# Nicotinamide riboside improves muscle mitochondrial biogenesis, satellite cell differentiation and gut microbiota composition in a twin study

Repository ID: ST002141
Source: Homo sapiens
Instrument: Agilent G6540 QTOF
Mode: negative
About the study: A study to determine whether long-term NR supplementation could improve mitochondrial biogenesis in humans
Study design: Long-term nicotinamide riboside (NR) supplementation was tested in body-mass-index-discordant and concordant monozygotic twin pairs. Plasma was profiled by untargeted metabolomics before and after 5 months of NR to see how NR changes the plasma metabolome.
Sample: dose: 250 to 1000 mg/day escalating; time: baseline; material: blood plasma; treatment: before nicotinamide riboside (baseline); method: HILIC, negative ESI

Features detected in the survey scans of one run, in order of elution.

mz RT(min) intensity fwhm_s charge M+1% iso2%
765.001 6.25 1.2e3 37 - - -
963.005 6.25 1.1e3 55 - - -
312.991 6.26 1.4e3 23 - - -
690.998 6.26 1.3e3 138 - - -
362.991 6.26 1.2e3 8 - - -
627.004 6.26 1.1e3 5 - - -
564.998 6.27 1.6e3 86 - - -
574.996 6.27 1.5e3 121 - - -
602.996 6.27 1.4e3 40 - - -
753.000 6.27 1.2e3 37 - - -
594.988 6.27 1.0e3 4 - - -
514.997 6.28 1.8e3 67 - - -
799.000 6.28 1.4e3 92 - - -
773.000 6.28 1.3e3 61 - - -
360.989 6.28 1.3e3 3 - - -
679.003 6.28 1.3e3 19 - - -
512.991 6.28 1.2e3 10 - - -
720.999 6.28 1.2e3 13 - - -
741.000 6.28 1.2e3 18 - - -
448.994 6.29 1.5e3 35 - - -
693.006 6.29 1.4e3 4 - - -
863.001 6.29 1.1e3 82 - - -
556.998 6.29 1.1e3 4 - - -
354.986 6.30 1.5e3 13 - - -
847.000 6.30 1.2e3 64 - - -
704.991 6.30 1.1e3 4 - - -
889.003 6.30 1.1e3 13 - - -
504.998 6.31 1.7e3 32 - - -
462.992 6.31 1.4e3 8 - - -
791.001 6.31 1.3e3 50 - - -
626.997 6.31 1.2e3 42 - - -
530.996 6.32 1.8e3 57 - - -
580.996 6.32 1.4e3 21 - - -
502.992 6.32 1.3e3 7 - - -
763.000 6.32 1.2e3 43 - - -
528.996 6.33 1.7e3 68 - - -
538.993 6.33 1.7e3 19 - - -
568.996 6.33 1.7e3 59 - - -
428.994 6.33 1.5e3 59 - - -
362.988 6.33 1.4e3 11 - - -
94.995 6.33 1.4e3 35 - - -
454.991 6.33 1.4e3 7 - - -
442.997 6.33 1.3e3 13 - - -
298.994 6.33 1.3e3 30 - - -
242.989 6.33 1.2e3 8 - - -
751.000 6.33 1.2e3 28 - - -
286.991 6.33 1.2e3 10 - - -
456.992 6.34 1.7e3 12 - - -
482.994 6.34 1.6e3 98 - - -
336.987 6.34 1.3e3 15 - - -
412.992 6.34 1.3e3 4 - - -
579.000 6.34 1.3e3 6 - - -
736.999 6.34 1.2e3 35 - - -
968.998 6.34 1.1e3 9 - - -
316.990 6.35 1.5e3 8 - - -
680.998 6.35 1.3e3 118 - - -
642.997 6.35 1.3e3 74 - - -
677.007 6.35 1.2e3 6 - - -
291.006 6.35 1.1e3 4 - - -
931.005 6.35 1.1e3 78 - - -
430.994 6.36 1.4e3 37 - - -
546.998 6.36 1.4e3 44 - - -
705.000 6.36 1.3e3 14 - - -
364.992 6.36 1.3e3 12 - - -
266.990 6.36 1.2e3 21 - - -
398.994 6.36 1.1e3 6 - - -
644.989 6.36 1.1e3 3 - - -
604.999 6.37 1.3e3 13 - - -
664.998 6.37 1.3e3 36 - - -
284.992 6.37 1.1e3 18 - - -
649.005 6.37 1.1e3 3 - - -
336.992 6.38 1.5e3 12 - - -
322.995 6.38 1.5e3 15 - - -
352.993 6.38 1.4e3 3 - - -
761.002 6.38 1.3e3 41 - - -
306.993 6.38 1.2e3 4 - - -
797.001 6.38 1.2e3 27 - - -
556.993 6.38 1.2e3 10 - - -
859.003 6.38 1.1e3 76 - - -
344.992 6.39 1.7e3 7 - - -
637.000 6.39 1.3e3 31 - - -
288.995 6.39 1.3e3 4 - - -
290.990 6.39 1.3e3 10 - - -
843.001 6.39 1.2e3 37 - - -
299.919 6.40 1.8e3 36 - - -
504.997 6.40 1.7e3 32 - - -
582.997 6.40 1.6e3 52 - - -
388.994 6.40 1.5e3 31 - - -
542.995 6.40 1.4e3 73 - - -
546.993 6.40 1.3e3 12 - - -
873.004 6.40 1.2e3 33 - - -
575.000 6.40 1.2e3 5 - - -
857.004 6.40 1.1e3 21 - - -
398.998 6.40 1.0e3 4 - - -
384.991 6.41 1.6e3 16 - - -
341.003 6.41 1.4e3 4 - - -
558.994 6.41 1.3e3 36 - - -
675.000 6.41 1.3e3 26 - - -
738.996 6.41 1.1e3 10 - - -
366.990 6.42 1.6e3 10 - - -
